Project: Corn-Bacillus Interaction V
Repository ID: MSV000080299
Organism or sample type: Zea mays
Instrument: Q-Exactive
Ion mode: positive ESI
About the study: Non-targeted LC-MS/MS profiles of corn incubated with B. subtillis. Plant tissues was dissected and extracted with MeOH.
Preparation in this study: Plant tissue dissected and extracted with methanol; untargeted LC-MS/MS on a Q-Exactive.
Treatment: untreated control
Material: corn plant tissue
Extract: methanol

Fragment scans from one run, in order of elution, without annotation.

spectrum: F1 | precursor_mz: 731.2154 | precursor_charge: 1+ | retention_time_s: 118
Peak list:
178.0500 (I=999)
196.0606 (I=260)
194.0449 (I=230)
166.0500 (I=184)
179.0535 (I=104)
150.0551 (I=95)
212.0554 (I=83)
124.0394 (I=33)
195.0484 (I=31)

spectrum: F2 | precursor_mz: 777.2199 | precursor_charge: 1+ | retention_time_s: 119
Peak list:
194.0448 (I=999)
224.0555 (I=927)
166.0500 (I=896)
196.0605 (I=582)
212.0554 (I=353)
242.0659 (I=193)
181.0369 (I=122)
225.0593 (I=119)
195.0483 (I=109)
167.0534 (I=80)

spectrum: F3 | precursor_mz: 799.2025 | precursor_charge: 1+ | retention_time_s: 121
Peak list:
426.1009 (I=999)
185.0421 (I=802)
231.0477 (I=483)
427.1041 (I=204)
203.0527 (I=191)
396.0904 (I=150)
191.0554 (I=137)
186.0457 (I=64)
232.0511 (I=43)
218.0429 (I=38)

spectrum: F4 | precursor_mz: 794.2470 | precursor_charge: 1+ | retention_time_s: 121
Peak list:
224.0556 (I=999)
196.0605 (I=637)
242.0660 (I=474)
194.0449 (I=195)
166.0500 (I=187)
225.0594 (I=134)
181.0370 (I=111)
212.0554 (I=107)
197.0640 (I=65)
243.0693 (I=62)

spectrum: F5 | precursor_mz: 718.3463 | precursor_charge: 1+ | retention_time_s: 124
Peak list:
493.2811 (I=999)
494.2841 (I=390)
265.0857 (I=156)
155.1180 (I=90)
210.0138 (I=90)
251.0699 (I=90)
98.0965 (I=61)
229.2024 (I=55)
214.1915 (I=48)
100.0757 (I=47)

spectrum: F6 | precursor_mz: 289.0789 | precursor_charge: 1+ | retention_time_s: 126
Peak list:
248.0530 (I=999)
84.9599 (I=389)
268.0126 (I=182)
249.0563 (I=138)
154.0500 (I=95)
136.0394 (I=93)
286.0231 (I=84)
102.9704 (I=70)
160.0371 (I=69)
83.0106 (I=62)

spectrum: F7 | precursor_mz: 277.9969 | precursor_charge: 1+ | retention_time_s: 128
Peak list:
84.9598 (I=999)
102.9703 (I=181)
86.0965 (I=117)
277.9968 (I=63)
120.9809 (I=63)
248.0529 (I=61)
240.0180 (I=35)

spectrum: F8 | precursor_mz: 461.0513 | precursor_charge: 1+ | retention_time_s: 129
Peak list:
84.9599 (I=999)
224.0233 (I=806)
277.9969 (I=761)
240.0181 (I=629)
296.0072 (I=555)
258.0284 (I=490)
242.0338 (I=416)
166.0500 (I=290)
102.9703 (I=230)
212.0232 (I=229)

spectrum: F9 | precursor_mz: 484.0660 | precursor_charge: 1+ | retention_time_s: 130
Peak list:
84.9599 (I=999)
277.9969 (I=789)
224.0233 (I=775)
296.0072 (I=622)
240.0180 (I=596)
258.0285 (I=449)
242.0337 (I=417)
166.0500 (I=270)
194.0124 (I=247)
212.0232 (I=224)

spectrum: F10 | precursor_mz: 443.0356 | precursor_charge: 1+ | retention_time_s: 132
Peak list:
84.9599 (I=999)
296.0070 (I=472)
277.9966 (I=342)
166.0500 (I=309)
86.0966 (I=285)
224.0230 (I=280)
240.0180 (I=277)
258.0286 (I=220)
102.9702 (I=194)
268.0128 (I=156)

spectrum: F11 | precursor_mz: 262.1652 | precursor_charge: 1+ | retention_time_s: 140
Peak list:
186.1490 (I=999)
84.9599 (I=988)
168.1385 (I=395)
102.9704 (I=197)
235.0716 (I=153)
187.1526 (I=110)
166.0521 (I=90)
120.9823 (I=88)
85.0294 (I=64)
178.0514 (I=45)

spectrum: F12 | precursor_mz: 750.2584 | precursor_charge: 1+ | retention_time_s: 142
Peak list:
379.0876 (I=999)
363.1420 (I=720)
231.0478 (I=354)
185.0424 (I=316)
380.0925 (I=230)
364.1472 (I=177)
410.1059 (I=163)
169.0477 (I=123)
157.0476 (I=107)
97.0263 (I=93)

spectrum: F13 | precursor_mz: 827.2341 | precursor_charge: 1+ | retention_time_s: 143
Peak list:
409.0981 (I=999)
379.0876 (I=404)
185.0422 (I=332)
410.1035 (I=305)
231.0476 (I=277)
440.1167 (I=272)
246.0373 (I=239)
169.0473 (I=189)
157.0473 (I=154)
141.0522 (I=135)

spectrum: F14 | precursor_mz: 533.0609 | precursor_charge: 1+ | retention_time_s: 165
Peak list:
361.0235 (I=999)
487.0547 (I=308)
379.0337 (I=190)
431.1897 (I=164)
362.0271 (I=161)
343.0128 (I=149)
287.0547 (I=149)
488.0589 (I=82)
505.0647 (I=58)
515.2114 (I=49)

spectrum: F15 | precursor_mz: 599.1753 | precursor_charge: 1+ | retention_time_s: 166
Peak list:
138.0551 (I=999)
166.0499 (I=594)
194.0452 (I=310)
453.0827 (I=257)
110.0601 (I=227)
168.0659 (I=214)
154.0521 (I=166)
333.0430 (I=154)
212.0583 (I=131)
156.0669 (I=121)

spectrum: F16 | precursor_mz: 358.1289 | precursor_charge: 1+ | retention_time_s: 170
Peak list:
177.0548 (I=999)
145.0305 (I=342)
271.1075 (I=167)
178.0591 (I=156)
166.0526 (I=128)
243.1168 (I=112)
86.0975 (I=101)
288.1630 (I=43)
85.0293 (I=36)
206.9315 (I=33)

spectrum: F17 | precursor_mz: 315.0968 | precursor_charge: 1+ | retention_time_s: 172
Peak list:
217.0611 (I=999)
315.0973 (I=251)
218.0644 (I=155)
297.0822 (I=58)
269.0810 (I=45)
217.0320 (I=30)

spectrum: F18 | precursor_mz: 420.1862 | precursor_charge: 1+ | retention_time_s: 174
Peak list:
249.1485 (I=999)
250.1519 (I=243)
231.1383 (I=192)
375.0020 (I=117)
203.1463 (I=99)
185.1352 (I=90)
121.0663 (I=86)
367.1455 (I=77)
213.1303 (I=70)
147.0822 (I=67)

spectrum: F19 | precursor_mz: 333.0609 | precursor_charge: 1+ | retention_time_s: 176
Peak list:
273.0392 (I=999)
137.0234 (I=301)
274.0426 (I=192)
288.0857 (I=68)
255.1168 (I=57)
260.0912 (I=45)
138.0285 (I=33)
223.0243 (I=32)
333.0613 (I=32)

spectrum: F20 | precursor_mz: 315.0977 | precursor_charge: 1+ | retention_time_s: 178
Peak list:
217.0611 (I=999)
315.0969 (I=231)
218.0643 (I=139)

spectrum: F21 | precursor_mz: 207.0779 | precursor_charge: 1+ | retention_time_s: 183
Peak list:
166.0500 (I=999)
84.9598 (I=601)
143.9969 (I=261)
102.9703 (I=123)
167.0534 (I=109)
125.9863 (I=102)
120.9809 (I=46)
149.0598 (I=37)

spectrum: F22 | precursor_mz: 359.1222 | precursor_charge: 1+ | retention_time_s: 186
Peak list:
221.0901 (I=999)
146.0578 (I=321)
106.0500 (I=251)
178.0837 (I=236)
311.1451 (I=135)
196.0972 (I=119)
177.0573 (I=105)
173.0982 (I=87)
156.1039 (I=85)
166.0519 (I=82)

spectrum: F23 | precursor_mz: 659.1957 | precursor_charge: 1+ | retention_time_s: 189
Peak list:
331.0811 (I=999)
497.1461 (I=227)
332.0851 (I=187)
329.0706 (I=99)
498.1557 (I=84)
315.0538 (I=63)
209.0831 (I=59)

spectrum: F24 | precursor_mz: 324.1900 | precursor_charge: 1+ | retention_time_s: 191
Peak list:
306.1671 (I=999)
307.1714 (I=220)
166.0523 (I=213)
81.0707 (I=77)
84.0450 (I=39)
232.9306 (I=38)
262.1474 (I=34)
107.0863 (I=33)

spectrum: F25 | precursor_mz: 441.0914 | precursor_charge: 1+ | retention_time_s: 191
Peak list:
161.0211 (I=999)
276.0475 (I=142)
162.0245 (I=98)
140.0685 (I=70)
160.0391 (I=37)
303.0640 (I=34)
194.0478 (I=32)

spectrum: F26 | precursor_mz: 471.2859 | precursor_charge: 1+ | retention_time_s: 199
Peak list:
402.2274 (I=999)
403.2303 (I=285)
339.2026 (I=137)
367.1974 (I=127)
89.0606 (I=122)
237.0942 (I=99)
385.2059 (I=52)
254.1413 (I=52)
225.0932 (I=49)
317.1747 (I=49)

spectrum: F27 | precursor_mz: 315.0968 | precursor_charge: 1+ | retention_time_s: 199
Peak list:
217.0610 (I=999)
315.0972 (I=193)
218.0646 (I=135)
257.0437 (I=135)
130.1226 (I=54)
302.0461 (I=40)
232.9321 (I=36)
121.0297 (I=32)

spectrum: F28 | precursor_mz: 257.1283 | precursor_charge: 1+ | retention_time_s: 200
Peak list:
242.1048 (I=999)
229.1333 (I=904)
229.0968 (I=750)
228.0898 (I=721)
140.0683 (I=510)
212.1108 (I=344)
243.1124 (I=265)
97.0657 (I=255)
84.9606 (I=149)
163.0410 (I=121)

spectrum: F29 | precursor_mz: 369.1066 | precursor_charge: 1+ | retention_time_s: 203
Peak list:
337.0794 (I=999)
124.0870 (I=435)
369.1064 (I=290)
239.0469 (I=156)
338.0827 (I=151)
184.1354 (I=79)
272.0951 (I=77)
84.0452 (I=42)
81.0703 (I=34)

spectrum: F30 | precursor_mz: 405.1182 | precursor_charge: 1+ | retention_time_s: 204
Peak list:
331.0810 (I=999)
194.0449 (I=779)
405.1178 (I=501)
332.0840 (I=230)
195.0483 (I=189)
315.0490 (I=156)
136.0620 (I=97)
316.0609 (I=92)
120.0821 (I=81)
110.0612 (I=73)
